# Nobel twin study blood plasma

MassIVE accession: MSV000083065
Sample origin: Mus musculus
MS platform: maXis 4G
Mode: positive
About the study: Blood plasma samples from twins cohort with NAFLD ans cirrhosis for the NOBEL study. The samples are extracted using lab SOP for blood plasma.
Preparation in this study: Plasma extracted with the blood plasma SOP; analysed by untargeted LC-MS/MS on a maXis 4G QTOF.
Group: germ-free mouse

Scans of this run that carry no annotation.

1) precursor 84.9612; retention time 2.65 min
strong (>30%): 84.9608

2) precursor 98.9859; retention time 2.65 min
strong (>30%): 98.9856
medium (5-30%): 80.9344 81.9580 97.0277

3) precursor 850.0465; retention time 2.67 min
strong (>30%): 808.0016
medium (5-30%): 675.9651 809.0031 850.0430
weak (<5%): 243.9441 353.8195

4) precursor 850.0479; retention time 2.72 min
strong (>30%): 808.0019
medium (5-30%): 210.9185 228.9171 266.9377 289.9445 429.9487 431.9459 656.9813 675.9812 808.9899 850.0367
weak (<5%): 185.9476 231.9107 234.9190 426.8392 469.0343 497.9271 548.4825 550.2211 563.9757 601.8611 602.1749 765.9766 790.4598 807.9112

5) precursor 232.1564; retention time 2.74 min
strong (>30%): 232.1579
medium (5-30%): 84.9616 85.0280 136.9339 140.9494 145.0660 148.9904 149.0109 161.9661 162.9651 164.9863 173.0608 173.0852 179.9255 180.9825 187.0042 187.0263 190.9696 192.9802 193.0766 198.1330 205.0370 212.9210 228.0412
weak (<5%): 208.9813

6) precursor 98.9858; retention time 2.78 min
strong (>30%): 97.0316 98.9855
medium (5-30%): 80.9734 80.9955 87.0064 90.9470 97.0013

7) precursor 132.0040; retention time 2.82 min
strong (>30%): 84.9600 113.9634
medium (5-30%): 77.0017 78.0051 86.0983 88.0146 102.9718 112.9942 114.0656 114.9369 122.0154 130.1629 132.0006

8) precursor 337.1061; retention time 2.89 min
strong (>30%): 337.1033
medium (5-30%): 85.0505 115.9560 121.9698 174.8483 177.0338 181.0864 190.9951 195.0231 208.9860 214.9007 214.9602 249.0663 258.0201 271.0176 279.8411 291.9109 300.9246 312.8842 316.0191

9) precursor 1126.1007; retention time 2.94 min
strong (>30%): 188.0709 205.0984 922.0034
medium (5-30%): 91.0564 146.0602 170.0627 206.1030 250.9114 321.9408 433.9333 460.2076 543.6368 580.9672 734.8298 779.6990 859.4953 878.2186 914.7573 923.0154 943.9422 962.4251 983.9371 1041.7898
weak (<5%): 155.0670 175.2204 189.0824 209.0965 236.9528 429.9050 470.1490 606.8796 698.6374 727.0233 747.1662 921.9138 923.6165

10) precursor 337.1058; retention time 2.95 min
strong (>30%): 337.1063
medium (5-30%): 137.0956 139.0069 149.0194 191.0174 218.0079 239.0085 242.9973 268.9940 273.0117 274.9332 295.2948 325.8860 335.1743

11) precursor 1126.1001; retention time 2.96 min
strong (>30%): 188.0722 205.0980
medium (5-30%): 146.0600 189.0740 206.1132 209.0838 816.2476 922.0030 923.0035
weak (<5%): 117.0602 144.0460 211.0963 381.0233 497.9310 904.0765 988.0866

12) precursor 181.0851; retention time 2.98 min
strong (>30%): 123.0429 141.9606 159.9711 181.0850
medium (5-30%): 95.9744 97.9705 107.0511 113.9658 115.0206 139.9637 157.9559 157.9776 158.9735
weak (<5%): 89.9391 98.8964 114.9374 123.0783 129.9831 131.9653 134.9957 139.9224 140.9659 145.0976 145.9312 148.9789 165.0532 170.9615 177.9794

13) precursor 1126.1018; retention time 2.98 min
strong (>30%): 188.0717 205.0978 922.0126
medium (5-30%): 117.0581 144.0815 189.0732 206.0989 209.0809 211.1006 538.0571 623.8212 841.3436 857.7864 923.0070 943.9954
weak (<5%): 132.0791 146.0691 207.1140 328.9673 342.9218 550.8640 655.8423 678.0159 750.7955 805.2324 866.6855 867.8534 957.5004

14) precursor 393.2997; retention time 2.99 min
strong (>30%): 393.2995
medium (5-30%): 118.0657 149.0236 185.0713 185.8769 188.0624 189.0074 192.9596 215.0897 227.0803 233.0654 239.0475 249.8119 250.9456 270.0036 288.0440 298.0020 308.9236 309.9187 315.1620 323.8207 325.1441 327.1749 335.1844 336.2105 340.0888 344.1701 352.0489 357.1653 367.8981 371.8635
weak (<5%): 251.8699

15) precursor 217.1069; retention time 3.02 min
strong (>30%): 217.1071
medium (5-30%): 97.0657 102.9710 113.9657 116.0021 125.9882 134.9391 141.0972 143.9801 146.9722 158.9727 174.9918 177.0054 178.0543 185.9593 193.0043 194.9292 212.9608

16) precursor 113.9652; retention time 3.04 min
strong (>30%): 113.9646
medium (5-30%): 81.0169 83.0624 87.0453 90.9499 92.0077
weak (<5%): 91.0030

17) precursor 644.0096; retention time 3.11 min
strong (>30%): 644.0162
medium (5-30%): 273.0848 301.0609 302.3503 327.9343 355.3440 363.3512 363.7567 388.9456 426.9751 439.4499 442.0179 457.9977 464.8967 467.9293 476.4637 479.9427 485.9594 498.4289 498.8858 501.8850 504.9713 508.8810 511.7351 512.5087 512.8502 513.3521 514.8754 533.1544 537.0328 538.2037 538.5460 558.3862 573.9005 591.5047 611.4655

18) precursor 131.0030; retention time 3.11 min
strong (>30%): 84.9627
medium (5-30%): 80.9960 86.0985 90.9783 98.0144 98.9842 107.0204 108.9164 113.0600 118.9198 121.9712 122.0241

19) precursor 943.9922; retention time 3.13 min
strong (>30%): 943.9901
medium (5-30%): 239.1187 352.8815 397.4562 412.1949 419.4974 428.1503 440.8261 477.2034 526.3270 560.9062 570.3750 571.7123 574.2022 575.6778 605.3465 611.9518 631.2093 644.4160 650.3762 656.2629 676.9883 687.1589 726.7831 740.9371 759.2300 780.7800 780.9697 781.5004 806.9460 819.3940 855.0347 889.9141 921.9899 922.0391 941.0182

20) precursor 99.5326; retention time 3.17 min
strong (>30%): 79.0182 96.0113

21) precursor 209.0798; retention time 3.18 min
strong (>30%): 84.9605 209.0792
medium (5-30%): 105.9348 105.9626 114.9272 117.0381 118.9458 123.0177 125.9866 131.0000 132.9707 133.0098 134.9439 136.9337 143.9959 148.9796 149.0638 154.9472 154.9933 157.0599 157.9901 160.0739 162.0071 163.0675 163.9395 165.0506 166.9926 167.0265 174.0242 181.0911 185.0064 187.9715 192.0217 193.1368 204.9337
weak (<5%): 166.9758

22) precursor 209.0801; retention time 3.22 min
strong (>30%): 125.9873 209.0798
medium (5-30%): 84.9612 107.0502 121.0667 127.9960 128.0112 129.1003 131.0001 134.0401 143.9962 146.8082 151.0154 151.0753 154.9539 157.0023 166.0771 169.0163 173.0304 176.0829 176.8513 180.0581 181.8579 184.1169 184.9964 190.9611 202.0110 203.0636 205.0437
weak (<5%): 126.9537 149.0122 200.9773 202.9954

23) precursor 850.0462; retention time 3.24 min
strong (>30%): 807.9981 850.0513
medium (5-30%): 143.0124 185.9482 227.0871 236.9592 245.9405 248.9145 254.9769 268.9226 297.9308 299.9270 319.9419 322.9254 339.9364 345.0300 382.9486 404.0231 410.8100 422.9035 434.9485 467.1143 508.4525 592.2699 608.9380 622.0245 662.7493 672.3822 675.9750 699.0154 715.2465 729.0939 732.9301 747.1935 807.9134 809.0093

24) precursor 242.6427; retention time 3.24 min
strong (>30%): 88.0404 97.0288 98.0818 113.9693 126.0949 134.0485 163.0255 185.1274 198.0327 201.0408 203.0252 209.0240 213.0433 218.9768 225.1908 240.1837
medium (5-30%): 84.0830 84.9594 85.0856 123.0396 154.9989 157.0169 164.9894 175.0698 179.0369 184.9312 185.0592 187.9887 199.0544 201.0674 206.9611 217.0795 222.1616 227.0660 234.1311 241.0787

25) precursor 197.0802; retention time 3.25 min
strong (>30%): 197.0786
medium (5-30%): 83.0115 96.0898 105.1171 105.9644 115.9608 124.9552 133.9692 134.0500 137.0214 137.9660 146.9647 152.0444 155.0823 157.0191 165.0341 172.9527 172.9896 175.0278 178.9371 182.1051 182.9868 193.0427
weak (<5%): 169.9543

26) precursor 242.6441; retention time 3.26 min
strong (>30%): 88.0406 131.0051 139.0081 153.9847 157.0180 168.0269 181.0875 185.1274 189.0393 203.0244 207.0585 220.9886 227.1371 229.0590 240.1709
medium (5-30%): 84.0804 84.9588 123.0483 134.0461 154.0851 162.0196 164.9885 165.0900 168.0560 173.0760 175.0268 176.0320 197.0465 211.0353 213.0447 218.9766 223.0917 225.0294 239.0457 239.0932 241.0923

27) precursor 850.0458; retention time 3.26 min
strong (>30%): 808.0026
medium (5-30%): 228.9100 299.9270 353.0156 409.9591 411.9027 420.8173 464.0487 471.3496 518.9836 562.7422 689.9382 721.1405 736.9131 809.0123 850.0489
weak (<5%): 99.0457 183.0981 215.9204 227.9296 231.0615 250.9139 321.9392 340.9649 368.8083 459.0267 471.9437 493.5052 498.9381 515.9771 518.3871 527.7924 564.1026 718.4061 807.6276 808.7605

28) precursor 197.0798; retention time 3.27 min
strong (>30%): 197.0802
medium (5-30%): 84.9604 109.0631 109.9610 114.9459 115.9608 122.0020 122.0729 123.0435 124.0013 124.0466 128.0280 133.9525 136.0620 149.9424 156.9745 164.9777 172.9503 173.1146 173.9570 173.9861 178.9801 179.0365 183.0366 185.0212 190.9590 192.9844 195.0935
weak (<5%): 172.1581

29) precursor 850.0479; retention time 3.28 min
strong (>30%): 808.0013 809.0046
medium (5-30%): 165.9470 227.0567 243.9454 245.9377 299.9247 319.9294 394.3695 408.3511 419.9545 426.7951 489.9125 508.0028 562.0765 569.0312 675.9798 676.9305 707.4588 809.4825 816.1151 850.0502
weak (<5%): 164.9574 185.9480 295.9866 297.9268 297.9561 360.9622 386.9734 480.0327 543.9648 567.8712 629.8347 669.0685 690.8533 808.5854

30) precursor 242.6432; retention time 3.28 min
strong (>30%): 84.0838 98.0780 123.1152 135.0464 137.0603 137.9901 138.8821 139.0060 144.9910 157.0202 160.9500 172.9527 175.0280 184.0612 185.1301 186.0736 192.0295 193.0390 195.0493 200.9489 203.0238 215.0602 217.0419 219.0563 219.9353 221.0741 221.1619 223.1395 223.9059 226.0737 233.9537 239.0230 240.1655 241.0733 241.1153
medium (5-30%): 156.9604
